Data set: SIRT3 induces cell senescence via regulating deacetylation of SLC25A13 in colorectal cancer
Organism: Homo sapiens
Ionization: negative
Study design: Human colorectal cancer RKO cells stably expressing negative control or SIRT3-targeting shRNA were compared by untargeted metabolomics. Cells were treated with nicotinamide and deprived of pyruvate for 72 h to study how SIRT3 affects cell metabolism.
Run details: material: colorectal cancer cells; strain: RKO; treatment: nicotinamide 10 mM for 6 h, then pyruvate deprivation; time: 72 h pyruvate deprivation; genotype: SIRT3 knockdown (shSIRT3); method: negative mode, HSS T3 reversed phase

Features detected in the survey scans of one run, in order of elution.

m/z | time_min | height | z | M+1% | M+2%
287.0213 | 9.52 | 2.4e5 | - | - | -
498.2262 | 9.54 | 3.6e5 | - | - | -
229.9358 | 9.54 | 2.3e5 | - | - | -
343.2112 | 9.54 | 2.1e5 | - | - | -
377.0832 | 9.55 | 4.0e5 | - | - | -
333.0901 | 9.57 | 1.0e6 | 1 | 19 | -
401.0763 | 9.57 | 4.7e5 | 1 | 25 | -
574.2781 | 9.59 | 5.6e5 | 1 | 28 | -
89.9238 | 9.59 | 2.6e5 | - | - | -
170.0264 | 9.59 | 1.7e5 | - | - | -
542.2158 | 9.61 | 9.4e5 | 1 | 22 | -
214.1434 | 9.62 | 6.9e5 | - | - | -
194.9227 | 9.62 | 5.7e5 | - | - | -
193.0490 | 9.62 | 4.1e5 | - | - | -
214.1070 | 9.62 | 1.9e5 | - | - | -
215.0336 | 9.62 | 1.9e5 | - | - | -
337.1215 | 9.64 | 3.0e5 | - | - | -
247.0212 | 9.64 | 2.9e5 | - | - | -
221.0805 | 9.64 | 2.7e5 | - | - | -
210.1121 | 9.64 | 1.9e5 | - | - | -
388.2151 | 9.64 | 1.8e5 | - | - | -
232.9299 | 9.67 | 4.1e5 | - | - | -
132.8660 | 9.71 | 1.1e6 | - | - | -
362.8739 | 9.71 | 5.6e5 | - | - | -
244.0636 | 9.71 | 3.3e5 | - | - | -
258.9147 | 9.71 | 2.5e5 | - | - | -
243.1225 | 9.71 | 1.7e5 | - | - | -
199.0960 | 9.77 | 5.2e5 | - | - | -
207.0106 | 9.77 | 3.4e5 | - | - | -
144.0436 | 9.79 | 9.2e5 | - | - | -
386.2104 | 9.79 | 5.9e5 | 1 | 19 | -
321.1904 | 9.79 | 2.9e5 | - | - | -
173.0450 | 9.79 | 1.9e5 | - | - | -
212.0914 | 9.81 | 4.0e5 | - | - | -
91.0282 | 9.81 | 3.2e5 | - | - | -
104.0235 | 9.81 | 1.9e5 | - | - | -
177.0765 | 9.81 | 1.8e5 | - | - | -
145.0851 | 9.82 | 2.0e6 | - | - | -
226.1071 | 9.82 | 1.7e6 | - | - | -
371.0579 | 9.82 | 9.2e5 | 1 | 22 | -
